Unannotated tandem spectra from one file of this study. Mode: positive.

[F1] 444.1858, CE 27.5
67.0548,811 69.0344,497 69.0705,562 70.0090,365 73.0474,561 79.0547,659 81.0342,317 81.0705,898 85.0288,577 91.0583,560 93.0705,386 95.0862,402 98.9389,346 107.0856,437 109.1015,661 119.0860,460 127.0392,881 135.1159,328 165.0910,431 220.0751,455 247.8982,349 317.0822,968 359.0288,736 377.1945,409 409.0905,999 427.1023,682

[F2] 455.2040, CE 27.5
55.0549,15 69.0340,16 70.0658,20 81.0704,23 85.0288,16 86.0969,27 93.0703,15 95.0854,19 98.0446,15 100.1120,20 105.0702,20 123.1168,16 207.0649,33 275.1621,19 293.1705,19 309.0355,50 455.2049,999

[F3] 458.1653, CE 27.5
104.0497,45 132.0443,999 133.0475,20 164.0704,451

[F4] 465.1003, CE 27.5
98.9759,18 99.0096,12 135.0388,9 333.0475,23 351.0587,23 447.0880,24 465.0995,999

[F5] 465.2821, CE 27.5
55.0551,6 67.0549,7 69.0707,7 81.0705,8 93.0704,5 205.0487,5 465.2819,999

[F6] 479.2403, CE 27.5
81.0707,496 86.0970,738 95.0861,758 107.0980,427 124.9379,999 149.0236,762 179.0367,440 194.9241,546 262.2103,443 322.6838,650 408.1051,491

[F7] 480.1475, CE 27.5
70.0660,5 84.0814,10 85.0290,9 86.0970,6 89.9447,5 103.0541,5 105.0700,5 120.0808,8 121.0651,9 131.0493,12 133.0280,8 136.0758,8 137.0595,5 147.0438,5 161.0596,17 162.0675,7 187.0751,7 193.0323,10 219.0479,10 331.0999,10 480.1469,999

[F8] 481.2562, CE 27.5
71.0862,462 81.0704,319 83.0497,402 84.9602,308 85.1018,300 89.0601,758 119.0862,271 127.1327,253 133.0862,282 146.8095,266 157.0294,259 210.1721,252 258.2657,259 309.2979,835 341.2065,865 481.2613,999

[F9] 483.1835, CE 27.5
69.0341,10 71.0500,5 73.0290,6 79.0551,5 85.0288,7 93.0705,9 97.0285,7 97.0651,5 109.1016,5 115.0393,5 127.0389,6 128.0714,5 133.0496,6 137.0596,9 139.0388,5 145.0861,5 153.0548,5 153.1266,8 155.0313,10 167.0703,5 205.0496,10 207.0990,5 321.1679,6 351.1408,12 382.2331,5 465.1724,17 483.1833,999

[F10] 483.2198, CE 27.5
69.0725,29 298.9373,5 321.1673,19 483.2193,999

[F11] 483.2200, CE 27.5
53.0821,5 57.0704,5 98.0051,5 100.1127,7 137.0595,5 138.0632,6 156.1383,8 172.8349,5 203.0534,10 259.0787,12 267.8309,5 319.1013,5 321.1671,17 461.7155,5 483.2199,999

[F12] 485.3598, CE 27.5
79.0475,22 87.0446,29 133.1010,55 212.7785,21 214.9529,27 485.3596,999

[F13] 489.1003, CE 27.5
56.9655,10 67.0635,6 70.0657,7 84.0450,6 84.0814,8 86.0969,9 98.9755,10 110.9760,7 146.9055,6 166.0861,7 178.0863,8 189.0075,7 206.1175,22 223.1442,8 230.7743,6 237.0282,9 256.8736,6 274.8783,6 317.8762,8 333.0497,6 410.1587,7 489.0996,999

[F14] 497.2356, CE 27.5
70.0657,19 81.0703,7 85.0289,15 86.0971,11 91.0550,12 95.0499,10 97.0286,12 110.0714,13 120.0810,15 121.0281,10 127.0393,19 130.0662,8 136.0761,12 137.0595,27 149.0608,13 155.0340,8 156.0779,9 167.0714,8 177.0550,8 365.2484,10 378.9836,9 497.2356,999

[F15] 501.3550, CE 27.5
66.9724,7 89.0601,10 118.9046,9 458.3366,28 501.3542,999

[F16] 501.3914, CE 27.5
55.0550,5 57.0706,6 67.0549,9 69.0706,8 71.0862,7 81.0704,9 93.0705,5 95.0860,10 97.1014,5 427.3423,6 501.3911,999

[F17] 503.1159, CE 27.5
54.0481,8 70.0660,10 84.0814,13 85.0286,13 86.0971,11 98.9758,13 111.1137,8 124.0432,8 129.1024,8 167.0544,9 195.0061,17 219.0164,9 231.0171,12 235.1476,7 245.8234,9 279.9800,7 286.0381,10 299.0611,12 357.1623,9 420.0496,8 503.1156,999

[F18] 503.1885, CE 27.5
73.0290,9 84.0450,10 85.0288,8 97.0285,5 98.9758,6 100.1322,5 117.0548,7 127.1497,6 130.0497,7 137.0596,9 142.0500,6 147.0767,6 205.0472,9 212.7722,5 249.0265,7 335.0941,6 369.3260,6 371.1668,16 503.1892,999

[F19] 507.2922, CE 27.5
67.0550,5 104.1073,5 184.0737,8 507.2920,999

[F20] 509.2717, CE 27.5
185.0418,5 509.2712,999

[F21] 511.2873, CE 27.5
98.2343,10 185.0416,5 511.2870,999

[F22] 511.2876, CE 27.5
203.0531,9 511.2869,999

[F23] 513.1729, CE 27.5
351.1198,999 352.1229,31 513.1729,477

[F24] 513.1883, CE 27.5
283.2620,626 287.8955,435 355.0788,713 513.1854,999

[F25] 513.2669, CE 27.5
67.0549,7 81.0706,7 85.0290,10 86.0971,5 95.0498,6 105.0701,8 109.1017,5 116.0499,17 119.0856,5 133.1002,5 137.0963,6 152.0709,5 165.0917,9 253.1422,7 297.7520,5 311.1481,8 351.2156,18 513.2668,999

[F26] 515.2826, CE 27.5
67.0550,5 69.0344,5 70.0659,7 73.0290,5 81.0705,8 85.0292,6 91.0547,9 93.0701,7 95.0858,5 105.0704,8 109.0651,5 109.1015,5 137.0963,5 353.2290,14 515.2827,999

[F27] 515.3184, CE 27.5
67.0549,7 69.0704,5 79.0548,8 81.0707,5 91.0544,5 93.0702,6 95.0860,6 105.0702,5 117.0698,5 203.0522,14 259.0784,5 312.2620,5 515.3182,999

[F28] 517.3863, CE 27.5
62.8992,5 69.9484,5 184.0733,8 185.0065,5 194.1282,13 205.0499,9 261.1636,5 262.7915,5 277.1781,9 293.0914,6 464.9960,6 499.3770,13 517.3870,999

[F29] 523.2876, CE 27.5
55.0550,10 67.0548,12 69.0342,21 69.0705,9 79.0546,7 81.0337,6 81.0703,23 83.0497,7 85.0288,11 85.0653,7 91.0548,11 93.0701,21 95.0859,20 97.0285,11 99.0808,18 103.0548,7 105.0701,12 107.0859,12 109.1014,11 119.0854,12 131.0854,8 137.0597,16 161.0594,15 165.0919,8 189.0541,9 193.1592,21 194.1622,22 211.1692,7 229.1791,7 343.2249,8 345.2403,13 353.1575,8 361.2353,7 369.1530,7 456.0543,7 523.2874,999

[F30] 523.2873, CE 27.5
523.2869,999

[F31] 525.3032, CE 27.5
51.9682,5 69.0707,6 86.0288,7 191.9741,6 525.3029,999

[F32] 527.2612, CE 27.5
56.9656,18 67.0547,18 69.8804,31 81.0705,20 93.0700,18 98.9757,39 103.8966,14 105.0702,16 116.9864,25 131.0015,29 149.0125,20 158.9958,16 161.0135,14 188.7733,13 194.0007,13 293.0536,32 309.1737,30 331.3142,14 365.0848,15 527.2607,999

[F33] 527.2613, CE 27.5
69.8840,92 69.8876,78 81.0707,78 93.0706,61 119.8824,46 527.2612,999

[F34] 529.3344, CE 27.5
67.0551,6 79.0545,6 81.0704,8 85.0286,6 91.0547,6 93.0699,5 95.0858,7 107.0859,7 109.1015,5 119.0859,6 121.1006,5 131.0863,5 529.3340,999

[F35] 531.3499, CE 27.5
203.0530,11 513.3394,5 531.3497,999

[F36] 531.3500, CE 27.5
203.0524,178 321.2759,6 351.2860,33 531.3497,999

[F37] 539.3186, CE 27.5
539.3184,999

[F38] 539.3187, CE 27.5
57.0707,7 71.0861,5 72.0452,6 73.0471,6 176.8831,6 247.1429,6 298.8373,6 301.0580,11 308.2701,6 344.2401,7 452.2856,7 539.3184,999

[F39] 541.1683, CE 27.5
55.0550,36 67.0548,27 67.8825,17 69.0341,23 69.0704,18 70.0656,16 71.0496,30 79.0545,20 81.0337,25 81.0704,41 85.0289,40 91.0545,40 93.0701,31 95.0857,32 100.1122,49 105.0697,33 107.0857,40 109.0285,25 109.1012,29 119.0853,22 120.0806,24 127.1114,17 133.1009,25 137.0593,41 145.1011,16 151.0386,19 165.0545,16 206.0440,25 211.1682,28 212.1636,19 335.0904,28 335.2686,18 361.2330,23 541.1630,999

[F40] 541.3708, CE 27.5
57.0707,14 81.0705,9 88.0764,12 95.0861,9 244.8991,6 256.2649,21 257.2679,7 284.2954,8 311.2960,21 409.7436,7 541.3713,999

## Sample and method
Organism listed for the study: Clematis chinensis
Acquired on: Q Exactive
Title: Reference metabolome of Clematis chinensis, several tissues, redundant spectra removed
